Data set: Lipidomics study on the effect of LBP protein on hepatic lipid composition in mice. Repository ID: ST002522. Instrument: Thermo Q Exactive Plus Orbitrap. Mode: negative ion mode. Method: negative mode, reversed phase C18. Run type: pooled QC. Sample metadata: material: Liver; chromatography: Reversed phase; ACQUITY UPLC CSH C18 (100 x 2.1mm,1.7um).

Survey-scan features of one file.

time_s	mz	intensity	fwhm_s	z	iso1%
431	1008.5145	1.4e5	7	1	52
431	659.3957	1.0e5	7	-	-
431	846.5769	8.4e4	7	-	-
432	940.5266	2.3e5	11	1	55
432	333.1330	1.1e5	89	-	-
432	780.5140	7.7e4	19	-	-
433	955.4879	8.4e5	7	1	63
433	842.5504	5.6e5	7	1	47
433	1023.4747	4.6e5	6	1	48
433	758.4720	2.6e5	7	1	58
433	1091.4618	2.3e5	7	1	45
433	204.8782	2.1e5	6	-	-
433	1017.4543	2.0e5	7	1	46
433	877.4727	1.9e5	8	1	61
433	919.4362	1.7e5	6	-	-
433	939.4623	1.6e5	6	-	-
433	826.5566	1.6e5	7	1	44
433	949.4660	1.5e5	6	-	-
433	1085.4439	1.3e5	7	1	64
433	205.1291	1.1e5	6	-	-
433	904.4891	1.0e5	11	-	-
433	910.5369	1.0e5	8	-	-
433	1159.4495	9.8e4	8	-	-
433	1153.4334	9.1e4	6	-	-
433	807.4967	8.4e4	13	-	-
433	756.4570	8.2e4	6	-	-
435	301.5434	1.6e5	7	-	-
435	272.2293	9.1e4	26	-	-
435	945.4600	8.4e4	8	-	-
436	780.4778	3.3e5	10	1	51
436	925.5027	1.6e5	10	1	64
436	866.5502	1.1e5	14	-	-
438	845.5292	8.4e5	13	-	-
438	652.4521	4.9e5	7	1	32
438	990.5424	3.3e5	7	1	48
438	903.5543	1.5e5	5	1	47
438	913.5166	1.2e5	5	-	-
438	720.4392	1.1e5	8	1	43
438	214.9981	1.1e5	17	-	-
438	844.5018	1.1e5	5	-	-
439	743.4828	4.5e5	10	1	43
439	664.4158	2.8e5	7	-	-
439	886.5765	1.7e5	7	1	44
439	1058.5311	1.5e5	6	-	-
439	811.4694	9.4e4	7	-	-
440	694.4260	3.2e5	7	-	-
440	1370.7711	3.1e5	7	1	91
440	770.4978	1.7e5	11	-	-
440	631.4329	1.5e5	7	-	-
440	713.3388	1.4e5	6	1	47
440	728.4467	1.1e5	6	-	-
440	621.4042	1.0e5	6	-	-
442	794.5039	7.4e5	7	-	-
442	772.5095	3.2e5	7	1	47
443	984.5147	4.2e5	8	1	60
443	918.5304	3.3e5	10	1	35
443	901.5405	3.0e5	7	1	54
443	907.5321	2.3e5	7	1	48
443	1052.5023	2.1e5	7	-	-
443	688.4514	1.7e5	7	1	46
443	1046.4848	1.3e5	7	1	46
443	978.4967	1.2e5	6	-	-
443	1054.5062	9.9e4	10	-	-
443	838.5129	9.8e4	7	1	61
443	1114.4722	8.9e4	7	-	-
445	446.3736	8.0e5	7	1	33
445	869.5177	5.6e5	10	1	59
445	704.4465	4.8e5	7	1	39
445	722.4579	9.3e4	7	-	-
445	937.5078	8.0e4	8	-	-
446	813.4850	1.4e5	8	1	64
446	920.5882	1.4e5	7	-	-
446	787.4965	7.9e4	8	1	62
447	802.4600	3.1e5	7	1	46
447	645.5066	1.9e5	7	-	-
447	933.5317	1.6e5	7	-	-
447	899.4841	1.5e5	7	1	62
447	870.4466	1.4e5	8	-	-
447	938.4366	7.7e4	5	-	-
447	754.4984	7.6e4	10	-	-
449	890.5119	9.8e5	7	1	52
449	958.4991	5.2e5	7	1	52
449	1026.4858	2.2e5	7	-	-
449	816.5354	2.0e5	7	-	-
449	1167.6931	1.7e5	7	-	-
449	842.5509	1.3e5	10	-	-
449	1094.4732	8.8e4	6	-	-
450	863.5004	6.9e5	6	1	47
450	866.5106	4.6e5	8	1	45
450	931.4880	2.5e5	6	1	56
450	1151.6987	2.2e5	8	1	62
450	852.4752	2.1e5	14	1	76
450	999.4760	1.2e5	4	-	-
450	920.4619	1.1e5	15	1	91
453	630.4737	1.0e6	7	1	41
453	719.5302	8.6e5	7	1	39
453	656.4505	5.4e5	7	1	28
453	960.5135	4.4e5	7	1	52
453	837.4840	3.5e5	6	-	-
453	814.5138	2.1e5	11	1	50
453	787.5208	1.6e5	7	-	-
453	493.2387	1.2e5	47	-	-
454	1017.4879	6.2e5	7	1	65
454	664.4157	3.9e5	7	1	44
454	1085.4739	3.1e5	6	1	48
454	591.4626	2.9e5	7	-	-
454	1011.4725	2.3e5	6	-	-
454	220.3783	1.9e5	6	-	-
454	782.5296	1.7e5	10	-	-
454	1079.4577	1.6e5	6	-	-
454	387.1119	1.5e5	50	-	-
454	981.4375	1.3e5	11	-	-
454	204.0283	1.0e5	15	-	-
456	834.5031	8.7e5	7	1	52
456	694.4263	5.1e5	7	1	29
456	845.5152	3.0e5	6	1	61
456	855.4988	2.9e5	7	1	45
456	1028.5060	2.5e5	10	1	52
456	1102.5181	2.0e5	7	-	-
456	780.5138	1.6e5	8	-	-
456	1096.4945	1.6e5	8	-	-
456	688.4159	1.4e5	8	-	-
456	956.5130	1.3e5	6	-	-
456	976.4878	9.5e4	7	-	-
457	1034.5295	6.2e5	7	1	56
457	994.4693	2.0e5	8	1	57
457	906.4974	2.0e5	10	-	-
457	1114.4724	1.9e5	6	-	-
457	221.0227	1.6e5	30	-	-
457	902.5434	1.5e5	11	-	-
457	224.6390	1.4e5	7	-	-
457	779.5123	1.4e5	6	-	-
457	1044.4814	1.2e5	6	-	-
457	886.5765	9.4e4	8	-	-
457	789.5178	9.0e4	10	-	-
457	219.0854	8.7e4	39	-	-
457	215.0659	8.0e4	33	-	-
457	271.1168	8.0e4	22	-	-
457	241.1426	7.8e4	54	-	-
458	701.4229	7.6e5	6	-	-
458	1253.7633	4.5e5	4	1	76
458	1052.5005	4.1e5	8	1	61
458	838.5099	3.6e5	7	-	-
458	978.4966	3.1e5	7	1	51
458	212.1349	2.8e5	11	-	-
458	1046.4863	2.6e5	8	1	47
458	607.4178	1.9e5	7	-	-
458	215.0201	1.5e5	277	-	-
458	1062.4584	1.4e5	17	1	80
458	212.3859	1.4e5	7	-	-
458	900.5044	1.4e5	8	-	-
458	212.1410	1.2e5	10	-	-
458	788.5194	1.1e5	14	-	-
458	1653.0841	9.5e4	6	-	-
458	711.4747	8.8e4	6	-	-
458	243.1219	8.3e4	25	-	-
458	243.0602	8.2e4	18	-	-
458	344.1331	7.9e4	23	-	-
460	230.9539	3.1e5	78	-	-
460	1243.7347	2.5e5	7	-	-
460	1120.4870	1.9e5	8	-	-
460	816.5127	1.8e5	5	1	54
460	462.8758	1.2e5	11	-	-
460	307.1896	9.7e4	16	-	-
460	506.3327	7.8e4	19	-	-
460	361.1607	7.6e4	11	-	-
461	839.5000	1.0e6	8	1	64
461	975.5207	2.1e5	7	-	-
461	869.5154	1.6e5	5	1	62
461	962.5208	1.0e5	15	-	-
461	247.8078	9.0e4	7	-	-
463	316.7366	9.0e5	16	-	-
463	792.5768	5.0e5	5	-	-
463	293.1737	3.8e5	28	1	21
463	318.7350	3.7e5	10	-	-
463	924.5701	2.6e5	5	1	45
463	844.4478	8.3e4	7	-	-
463	241.0236	8.3e4	14	-	-
463	267.1946	7.8e4	14	-	-
464	874.4805	5.6e5	8	1	69
464	964.4498	5.0e5	10	1	44
464	871.5442	4.6e5	7	1	60
464	890.4443	4.3e5	10	1	59
464	778.5036	3.2e5	15	1	46
464	958.4352	3.2e5	15	-	-
464	906.4173	2.6e5	8	1	43
464	813.5362	2.4e5	7	-	-
464	201.6233	2.3e5	8	-	-
464	743.4820	2.2e5	6	1	46
464	1032.4362	2.1e5	8	1	48
464	974.4050	1.6e5	7	1	74
464	614.4789	1.6e5	10	1	53
464	904.4603	1.5e5	7	-	-
464	912.4364	1.4e5	8	-	-
464	754.4982	1.4e5	5	-	-
464	948.4244	1.3e5	5	1	50
464	926.4445	1.3e5	8	1	75
464	201.6290	9.8e4	7	-	-
464	700.4770	9.1e4	11	-	-
464	313.1999	8.4e4	26	-	-
464	201.8796	7.9e4	8	-	-
465	748.5091	8.2e5	8	1	43
465	960.5140	2.5e5	8	-	-
465	847.5445	2.5e5	12	-	-
465	836.5397	1.8e5	12	-	-
465	1026.4209	1.8e5	8	1	82
465	864.4521	1.5e5	8	-	-
465	201.8741	1.2e5	8	-	-
465	1042.3919	1.2e5	7	1	58
465	954.4205	9.1e4	6	-	-
465	942.4552	8.9e4	5	-	-
467	820.5664	1.5e5	11	1	56
467	886.4329	1.2e5	7	-	-
467	456.8584	7.9e4	8	-	-
468	866.5104	8.0e5	7	1	52
468	934.4986	3.7e5	4	-	-
468	854.4899	3.1e5	5	-	-
468	922.4748	1.3e5	5	-	-
469	1010.5303	4.5e5	11	1	47
469	790.4989	4.3e5	7	-	-
469	710.4724	4.0e5	10	-	-
469	1078.5135	1.5e5	7	-	-
469	201.0749	1.0e5	33	-	-
471	793.4975	8.6e5	5	1	48
471	1061.4764	3.4e5	7	1	60
471	214.9958	1.7e5	284	-	-
472	214.6291	9.9e5	7	-	-
472	214.3848	8.6e5	7	-	-
472	987.4714	6.3e5	8	1	53
472	1687.0689	6.3e5	8	1	91
472	301.5391	5.0e5	24	-	-
472	957.4386	4.9e5	7	-	-
472	214.6357	4.5e5	7	-	-
472	858.5947	3.8e5	6	-	-
472	955.4817	3.5e5	6	-	-
472	362.8729	3.2e5	16	-	-
472	971.4946	2.2e5	6	-	-
472	1004.5142	2.2e5	7	-	-
472	309.2049	1.6e5	50	-	-
473	1738.0128	3.3e5	6	1	89
473	218.6387	3.1e5	8	-	-
473	941.4734	2.5e5	7	-	-
473	875.6102	2.1e5	11	-	-
473	218.8900	2.0e5	7	-	-
473	390.8677	1.4e5	20	-	-
475	232.9298	2.2e5	16	-	-
475	307.0337	1.3e5	21	-	-
475	211.0956	1.2e5	8	-	-
476	864.5270	1.7e5	11	-	-
478	960.5140	4.9e5	8	1	50
478	206.1352	3.2e5	7	-	-
478	818.5509	2.7e5	5	-	-
478	1663.0675	2.2e5	7	-	-
479	220.8821	1.0e6	8	-	-
479	1019.5025	5.7e5	8	1	69
479	221.1330	5.3e5	8	-	-
479	618.4733	4.9e5	6	-	-
479	220.8890	4.3e5	8	-	-
479	301.5455	4.1e5	22	-	-
479	983.4557	3.3e5	8	-	-
479	759.5136	2.6e5	8	-	-
479	1013.4871	2.6e5	8	-	-
479	221.1396	2.4e5	6	-	-
479	814.5103	1.6e5	7	-	-
479	984.5130	1.5e5	7	-	-
480	842.5108	9.0e5	7	1	46
480	916.5272	8.4e5	5	1	55
480	387.1116	1.3e5	15	-	-
480	314.2396	1.2e5	20	-	-
480	343.2465	1.2e5	57	-	-
482	910.5014	2.7e5	7	-	-
482	1668.0260	2.3e5	7	-	-
482	1613.0498	1.8e5	7	-	-
482	327.2155	1.4e5	56	-	-
482	257.1738	1.1e5	39	-	-
483	208.3783	8.1e5	7	-	-
483	969.4880	7.8e5	7	1	52
483	872.4618	5.6e5	7	1	45
483	208.6292	3.7e5	6	-	-
483	850.4800	3.6e5	7	1	57
483	208.3846	3.4e5	6	-	-
483	963.4726	3.2e5	6	-	-
483	907.5301	2.2e5	5	-	-
483	866.4449	2.1e5	7	-	-
484	664.4157	8.8e5	5	1	50
484	694.4261	7.1e5	5	1	35
484	921.5476	2.5e5	7	-	-
484	940.4493	1.6e5	5	-	-
484	242.9416	1.5e5	5	-	-
484	210.9477	1.5e5	8	-	-
484	748.4874	1.0e5	10	-	-
486	904.5260	6.6e5	5	-	-
486	988.5341	1.7e5	20	-	-
486	211.1320	9.5e4	7	-	-
487	909.5450	6.4e5	13	1	60
487	239.0577	4.9e5	5	-	-
487	223.0263	4.9e5	5	-	-
487	313.0762	3.4e5	5	-	-
487	214.9958	1.5e5	10	-	-
487	307.1893	8.1e4	17	-	-
488	936.5152	8.0e5	5	1	48
488	927.5174	7.6e5	7	-	-
488	710.4725	6.0e5	7	1	43
488	895.5286	5.7e5	8	1	51
488	200.1349	5.5e5	7	-	-
488	790.5095	4.0e5	8	-	-
488	1556.0818	4.0e5	4	1	100
488	930.4956	3.6e5	7	1	52
488	766.4971	3.1e5	7	-	-
488	740.5184	2.8e5	7	-	-
488	200.3858	2.7e5	7	-	-
488	946.4707	2.4e5	7	-	-
488	200.1407	2.4e5	8	-	-
488	214.8822	2.2e5	5	-	-
488	998.4885	1.6e5	5	-	-
488	805.5188	1.2e5	5	-	-
488	377.2704	1.2e5	34	-	-
488	294.1770	1.1e5	12	-	-
488	215.1332	1.0e5	5	-	-
490	1675.0855	1.8e5	6	-	-
490	929.5220	1.4e5	5	-	-
490	200.3912	1.3e5	12	-	-
490	204.0282	9.9e4	12	-	-
490	658.3974	8.0e4	11	-	-
491	212.6388	8.3e5	7	-	-
491	854.4903	7.0e5	11	1	57
491	1606.0942	6.7e5	8	1	94
491	1656.1116	5.7e5	7	1	133
491	840.5261	5.7e5	7	1	35
491	212.8896	4.1e5	7	-	-
491	212.6453	3.7e5	7	-	-
491	980.5131	2.7e5	8	1	53
491	934.5174	1.7e5	11	-	-
493	499.4125	6.8e5	15	1	39
493	1630.0958	5.6e5	6	1	103
493	986.5296	5.5e5	11	1	72
493	764.5170	4.6e5	8	1	51
493	996.4858	2.2e5	8	-	-
493	908.5092	1.3e5	14	-	-
493	806.5296	1.2e5	7	-	-
493	283.2623	1.1e5	35	-	-
493	964.5342	1.0e5	6	-	-
494	758.4934	6.3e5	10	1	43
494	686.4726	5.8e5	12	-	-
494	206.1350	4.6e5	7	-	-
494	795.5132	4.2e5	11	1	55
494	765.5717	3.4e5	7	-	-
494	1580.0794	2.7e5	10	1	57
494	954.4973	2.6e5	7	-	-
494	792.5117	2.5e5	12	1	42
494	814.5115	2.5e5	6	-	-
494	206.1409	2.2e5	7	-	-
494	206.3858	2.1e5	7	-	-
494	813.5442	8.3e4	10	-	-
495	876.5700	7.1e5	7	1	51
495	847.5447	5.5e5	7	-	-
495	961.5178	2.6e5	8	-	-
495	1542.0420	2.1e5	11	1	108
495	876.5014	1.2e5	8	-	-
497	872.4621	6.9e5	7	1	55
497	871.5298	5.6e5	7	-	-
497	951.5177	4.7e5	7	-	-
497	782.5299	3.6e5	7	1	40
497	866.4446	3.2e5	7	1	66
497	1517.0318	2.6e5	6	-	-
497	1492.0245	1.9e5	6	-	-
497	938.5216	1.1e5	7	-	-
497	443.2986	1.0e5	31	-	-
498	820.5089	9.0e5	8	1	56
498	457.3141	1.5e5	30	-	-
498	242.9415	1.2e5	20	-	-
498	213.1470	1.2e5	16	-	-
500	742.4989	2.3e5	8	-	-
500	387.1120	1.0e5	17	-	-
500	390.8679	8.9e4	11	-	-
501	733.4776	5.8e5	7	1	52
501	854.5612	3.8e5	5	-	-
501	995.5044	3.5e5	5	-	-
501	214.8822	3.1e5	5	-	-
501	687.4760	2.4e5	14	-	-
501	718.4775	2.0e5	5	-	-
501	732.4779	1.8e5	5	-	-
501	215.1332	1.3e5	5	-	-
501	257.1375	1.0e5	26	-	-
502	1641.0833	1.9e5	5	-	-
502	215.0200	1.8e5	20	-	-
502	1040.4729	9.9e4	8	-	-
502	325.1998	9.0e4	19	-	-
502	241.1062	8.8e4	21	-	-
502	227.0906	8.2e4	20	-	-
503	962.5306	9.4e5	9	1	53
503	206.6387	7.9e5	7	-	-
503	900.5705	5.5e5	7	1	58
503	956.5123	4.6e5	7	1	49
503	766.5337	4.0e5	5	1	43
503	818.5264	3.8e5	7	1	24
503	206.8896	3.7e5	7	-	-
503	206.6450	3.5e5	7	-	-
503	972.4887	2.5e5	7	1	56
503	1582.0936	2.4e5	5	-	-
